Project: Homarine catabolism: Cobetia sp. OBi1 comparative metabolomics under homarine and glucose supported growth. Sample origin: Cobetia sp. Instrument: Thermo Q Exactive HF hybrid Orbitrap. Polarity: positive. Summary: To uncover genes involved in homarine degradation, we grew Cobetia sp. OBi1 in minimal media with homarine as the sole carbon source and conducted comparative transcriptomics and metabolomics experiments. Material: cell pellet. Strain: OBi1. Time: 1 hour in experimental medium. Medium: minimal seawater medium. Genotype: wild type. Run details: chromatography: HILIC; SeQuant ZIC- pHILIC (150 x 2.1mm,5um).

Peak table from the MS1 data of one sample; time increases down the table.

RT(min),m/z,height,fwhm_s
7.04,107.090,9.3e3,24
7.06,223.095,6.0e4,17
7.06,232.093,4.2e4,15
7.06,60.058,4.1e4,10
7.06,155.004,2.1e4,19
7.06,137.054,1.5e4,22
7.06,67.042,1.1e4,17
7.06,176.066,1.1e4,15
7.06,78.956,1.1e4,64
7.07,154.080,7.1e4,25
7.07,80.050,6.9e4,82
7.07,175.102,5.7e4,19
7.07,294.118,4.7e4,47
7.07,113.048,3.8e4,18
7.07,114.128,1.4e4,24
7.07,180.057,1.4e4,15
7.07,69.071,1.3e4,16
7.07,150.027,1.2e4,71
7.07,291.272,1.2e4,6
7.07,156.138,1.0e4,10
7.07,208.181,1.0e4,29
7.07,122.060,8.6e3,5
7.09,216.098,5.8e4,21
7.09,96.056,3.1e4,15
7.09,161.012,1.6e4,12
7.09,114.067,1.6e4,34
7.09,208.170,1.3e4,73
7.09,190.957,1.2e4,27
7.09,135.028,1.1e4,18
7.09,456.883,1.1e4,27
7.09,64.030,8.9e3,17
7.09,328.124,8.2e3,8
7.09,230.096,8.2e3,9
7.10,84.081,4.8e4,82
7.10,147.984,3.3e4,152
7.10,162.106,1.8e4,19
7.10,166.059,1.8e4,29
7.10,123.080,1.7e4,8
7.10,220.112,1.6e4,11
7.10,552.871,1.6e4,20
7.10,354.940,1.2e4,12
7.10,205.149,1.0e4,10
7.10,190.138,9.7e3,8
7.10,183.149,8.2e3,4
7.12,134.033,6.5e4,18
7.12,229.095,2.5e4,17
7.12,236.073,2.0e4,36
7.12,242.077,1.4e4,13
7.12,429.016,1.3e4,16
7.12,328.136,1.1e4,12
7.12,85.040,9.4e3,7
7.14,316.100,4.6e4,33
7.14,170.104,1.8e4,15
7.14,106.066,1.5e4,24
7.14,168.123,1.3e4,15
7.14,367.029,1.3e4,14
7.14,126.066,1.3e4,54
7.14,117.102,1.2e4,76
7.14,85.051,1.1e4,7
7.15,128.046,4.1e4,17
7.15,276.108,3.4e4,50
7.15,116.045,2.9e4,17
7.15,114.055,2.2e4,32
7.15,127.062,1.8e4,20
7.15,157.097,1.3e4,11
7.15,194.997,1.2e4,38
7.15,202.144,1.1e4,7
7.15,286.213,8.9e3,13
7.17,99.038,3.2e4,18
7.17,128.954,2.7e4,68
7.17,329.280,2.7e4,141
7.17,147.080,1.6e4,56
7.17,107.967,1.6e4,69
7.17,142.098,1.4e4,14
7.17,423.183,1.4e4,73
7.17,244.191,1.3e4,14
7.17,288.253,1.3e4,7
7.17,101.079,1.2e4,9
7.17,332.186,1.1e4,7
7.17,156.077,1.1e4,10
7.17,272.143,1.1e4,10
7.17,128.144,1.1e4,48
7.18,62.982,2.9e4,57
7.18,252.940,1.8e4,23
7.18,172.097,1.7e4,12
7.18,140.082,1.3e4,6
7.18,71.050,1.1e4,171
7.18,536.165,1.1e4,7
7.18,228.232,1.0e4,78
7.18,160.134,8.5e3,9
7.20,111.067,4.7e4,138
7.20,154.086,1.7e4,22
7.20,226.180,1.6e4,19
7.22,102.092,7.3e4,103
7.22,235.081,2.1e4,57
7.22,95.086,1.6e4,202
7.22,68.050,1.3e4,11
7.22,67.042,1.0e4,7
7.23,164.007,3.2e4,107
7.23,312.041,3.1e4,111
7.23,180.380,3.0e4,13
7.23,180.784,2.4e4,16
7.23,106.948,2.2e4,13
7.23,140.057,1.7e4,40
7.23,115.095,1.7e4,96
7.23,105.954,1.6e4,104
7.23,115.050,1.4e4,20
7.23,109.101,1.3e4,82
7.23,456.027,1.3e4,21
7.23,172.153,1.2e4,77
7.23,114.105,1.2e4,83
7.23,121.076,1.1e4,26
7.23,386.976,1.1e4,22
7.25,94.066,6.3e4,219
7.25,250.051,5.6e4,19
7.25,136.994,4.8e4,18
7.25,108.927,3.7e4,17
7.25,211.069,2.9e4,12
7.25,174.113,2.7e4,20
7.25,193.095,2.0e4,44
7.25,139.988,2.0e4,16
7.25,154.098,2.0e4,12
7.25,294.952,1.8e4,39
7.25,199.181,1.7e4,86
7.25,171.186,1.3e4,18
7.25,150.091,1.2e4,22
7.25,340.268,1.0e4,6
7.25,94.046,9.4e3,6
7.26,411.990,6.5e4,345
7.26,178.986,2.7e4,110
7.26,445.165,1.9e4,18
7.26,176.092,1.9e4,19
7.26,400.888,1.7e4,26
7.26,438.379,1.5e4,15
7.26,251.223,1.4e4,7
7.26,92.071,1.4e4,38
7.26,339.921,1.3e4,10
7.28,163.001,5.7e4,18
7.28,104.969,3.1e4,20
7.28,181.138,2.2e4,13
7.28,152.071,1.7e4,71
7.28,101.108,1.6e4,33
7.28,102.067,1.6e4,19
7.28,150.113,1.5e4,36
7.28,165.139,1.4e4,23
7.28,798.131,1.3e4,16
7.28,82.066,1.1e4,56
7.28,100.040,1.1e4,11
7.30,165.988,8.8e4,19
7.30,145.995,7.1e4,17
7.30,150.965,4.0e4,15
7.30,135.011,3.5e4,14
7.30,176.139,3.1e4,30
7.30,193.002,3.0e4,125
7.30,100.087,2.6e4,17
7.30,144.138,2.3e4,29
7.30,90.917,2.2e4,16
7.30,154.134,2.0e4,64
7.30,285.200,1.7e4,9
7.30,209.013,1.7e4,16
7.30,342.107,1.4e4,10
7.30,152.107,1.1e4,9
7.31,239.065,8.6e4,13
7.31,141.963,6.5e4,19
7.31,84.081,4.5e4,17
7.31,149.953,4.3e4,13
7.31,207.018,3.8e4,153
7.31,89.071,2.3e4,41
7.31,396.395,2.0e4,33
7.31,256.166,1.9e4,38
7.31,123.081,1.8e4,16
7.31,147.077,1.8e4,21
7.31,155.118,1.8e4,6
7.31,180.384,1.6e4,13
7.33,354.051,3.7e4,79
7.33,368.098,3.6e4,11
7.33,165.924,2.3e4,16
7.33,227.087,2.1e4,33
7.33,63.064,1.9e4,22
7.33,150.027,1.7e4,20
7.33,337.983,1.4e4,8
7.33,156.138,1.1e4,35
7.34,124.898,5.8e4,17
7.34,130.050,5.3e4,16
7.34,215.139,2.9e4,23
7.34,195.123,2.7e4,112
7.34,167.922,2.4e4,20
7.34,181.192,2.3e4,21
7.34,149.971,1.8e4,16
7.34,136.019,1.7e4,13
7.34,140.871,1.6e4,20
7.36,60.058,5.5e4,19
7.36,180.380,4.2e4,8
7.36,147.974,3.8e4,15
7.36,181.646,3.5e4,17
7.36,88.051,3.0e4,259
7.36,126.053,1.5e4,55
7.36,357.098,1.3e4,23
7.36,212.213,1.2e4,5
7.36,165.114,1.2e4,7
7.36,129.066,1.2e4,11
7.36,174.185,1.1e4,23
7.38,189.087,7.0e4,16
7.38,122.097,6.3e4,5
7.38,126.895,5.0e4,83
7.38,399.109,2.7e4,18
7.38,143.979,2.3e4,15
7.38,133.064,2.1e4,61
7.38,234.145,1.6e4,17
7.38,369.135,1.5e4,19
7.38,61.048,1.5e4,36
7.38,101.079,1.4e4,11
7.38,122.094,1.2e4,12
7.38,129.139,1.2e4,41
7.38,145.979,1.2e4,8
7.39,241.155,3.5e4,132
7.39,144.081,2.3e4,21
7.39,123.998,2.0e4,15
7.39,156.102,1.8e4,38
7.39,168.123,1.7e4,5
7.39,273.089,1.5e4,9
7.39,63.081,1.5e4,16
7.39,312.230,1.0e4,21
7.41,100.113,8.6e4,235
7.41,191.111,2.8e4,19
7.41,122.100,1.5e4,7
7.41,84.045,1.4e4,27
7.41,208.170,1.4e4,13
7.41,132.965,1.2e4,10
7.41,226.211,1.1e4,12
7.42,146.082,2.5e4,13
7.42,244.264,1.9e4,17
7.42,98.091,1.5e4,20
7.42,262.238,9.4e3,8
7.44,106.053,3.9e4,7
7.44,159.092,3.2e4,26
7.44,382.130,1.9e4,32
7.44,209.013,1.3e4,74
7.44,186.197,1.2e4,59
7.44,128.082,1.2e4,9
7.46,140.126,2.6e4,186
7.46,104.037,1.4e4,23
7.46,67.042,1.4e4,21
7.47,124.027,2.2e4,14
7.47,146.060,2.0e4,22
7.47,227.080,1.3e4,16
7.47,141.066,1.1e4,15
7.47,120.066,9.7e3,55
7.47,113.046,9.6e3,9
7.47,681.483,8.0e3,31
7.49,208.116,8.0e4,23
7.49,125.107,6.7e4,23
7.49,62.073,6.1e4,16
7.49,60.058,4.8e4,14
7.49,123.742,2.3e4,15
7.49,171.138,1.3e4,15
7.49,68.050,9.8e3,17
7.49,336.326,8.3e3,41
7.51,191.090,5.0e4,24
7.51,124.172,2.2e4,14
7.51,124.203,1.6e4,11
7.51,100.040,1.2e4,107
7.52,141.114,3.0e4,62
7.52,183.169,1.1e4,54
7.52,342.107,1.1e4,24
7.52,145.097,1.1e4,102
7.52,160.133,1.0e4,11
7.54,109.101,1.7e4,12
7.54,232.095,1.4e4,11
7.54,244.191,1.2e4,29
7.54,155.118,1.2e4,9
7.55,187.037,1.9e4,20
7.55,318.300,1.1e4,34
7.55,128.082,1.1e4,44
7.55,436.342,1.1e4,31
7.55,209.019,9.9e3,14
7.57,88.096,1.1e4,90
7.57,132.121,9.8e3,43
7.59,193.134,1.5e4,46
7.59,171.186,9.0e3,7
7.59,304.176,8.0e3,8
7.59,165.114,7.8e3,22
7.60,172.116,7.9e4,177
7.60,139.050,3.8e4,22
7.60,153.054,1.7e4,18
7.60,138.043,1.5e4,22
7.60,211.108,1.4e4,27
7.60,129.066,1.3e4,36
7.60,164.136,1.0e4,36
7.60,273.089,8.2e3,5
7.62,97.084,4.7e4,103
7.62,290.086,3.8e4,21
7.62,158.081,3.2e4,73
7.62,113.000,2.7e4,13
7.62,605.744,2.0e4,22
7.62,153.041,1.7e4,19
7.62,135.030,1.7e4,14
7.62,520.355,1.5e4,40
7.62,220.133,1.4e4,33
7.62,140.082,1.1e4,95
7.62,306.060,1.1e4,19
7.62,356.156,8.6e3,11
7.62,339.176,8.1e3,10
7.62,217.107,7.6e3,7
7.64,116.985,1.3e4,31
7.64,132.056,1.0e4,48
7.64,304.187,8.9e3,21
7.64,234.185,8.9e3,35
7.64,136.112,8.3e3,24
7.64,508.791,7.9e3,20
7.65,115.076,8.1e3,36
7.67,607.742,1.6e4,30
7.67,603.746,1.6e4,25
7.67,226.180,1.1e4,83
7.67,113.046,9.3e3,34
7.67,150.091,8.3e3,29
7.67,610.699,8.1e3,23
7.69,314.146,7.3e4,22
7.69,291.070,7.0e4,22
7.69,141.034,2.0e4,21
7.69,312.888,1.9e4,21
7.69,372.152,1.5e4,19
7.69,307.044,1.3e4,20
7.69,327.141,1.1e4,18
7.69,220.170,1.0e4,22
7.70,124.087,5.3e4,93
7.70,218.103,1.3e4,19
7.70,134.096,1.1e4,19
7.70,198.149,1.0e4,42
7.72,100.051,8.0e3,23
7.74,108.058,7.7e3,21
7.75,220.118,7.5e4,17
7.75,310.890,1.7e4,24
7.75,107.046,9.7e3,47
7.75,182.118,8.3e3,9
7.77,93.138,5.7e4,26
7.77,242.223,2.6e4,54
7.77,140.011,1.1e4,50
7.77,142.086,9.3e3,39
7.77,158.137,8.9e3,36
7.77,365.915,8.6e3,26
7.77,317.843,7.5e3,9
7.79,138.136,6.6e4,21
7.79,199.038,4.4e4,63
7.79,197.040,4.3e4,56
7.79,156.991,1.1e4,53
7.79,114.067,9.7e3,36
7.81,137.130,2.0e4,12
7.81,184.072,1.9e4,23
7.81,92.131,1.8e4,18
7.81,107.071,7.9e3,27
7.84,194.068,2.3e4,19
7.84,123.081,1.2e4,12
7.84,117.066,1.0e4,78
7.84,201.171,9.7e3,19
7.86,447.347,1.6e4,104
7.86,141.983,8.2e3,24
7.89,129.139,1.3e4,63
7.91,244.118,1.6e4,45
7.91,114.128,1.1e4,70
7.91,180.982,1.0e4,30
7.91,173.047,9.0e3,38
7.93,144.102,7.7e3,25
7.95,208.170,7.9e3,26
7.98,171.049,1.0e4,42
7.98,189.135,1.0e4,28
7.98,180.102,7.8e3,25
8.00,134.081,1.7e4,25
8.00,482.405,8.5e3,9
8.00,130.123,8.0e3,26
8.03,175.108,6.7e4,36
8.03,133.063,1.5e4,62
8.03,129.055,9.8e3,20
8.03,289.176,9.6e3,58
8.03,186.953,8.6e3,22
8.03,392.288,7.7e3,35
8.05,128.048,1.4e4,20
8.05,229.199,1.2e4,21
8.05,256.264,8.3e3,27
8.05,357.098,7.7e3,21
8.07,130.967,1.4e4,29
8.07,315.301,1.0e4,26
8.07,262.238,9.6e3,33
8.07,162.076,8.6e3,20
8.07,234.145,8.2e3,20
8.07,203.053,8.1e3,20
8.08,139.018,2.4e4,87
8.08,123.081,1.6e4,19
8.08,142.869,1.4e4,28
8.08,147.080,9.7e3,26
8.08,160.074,8.9e3,12
8.10,354.940,8.6e3,10
8.13,123.055,7.7e4,16
8.13,126.092,9.6e3,39
8.13,260.150,9.6e3,56
8.13,140.068,8.8e3,22
8.13,335.986,8.5e3,12
8.13,357.968,8.2e3,16
8.13,127.075,7.9e3,7
8.13,182.153,7.7e3,11
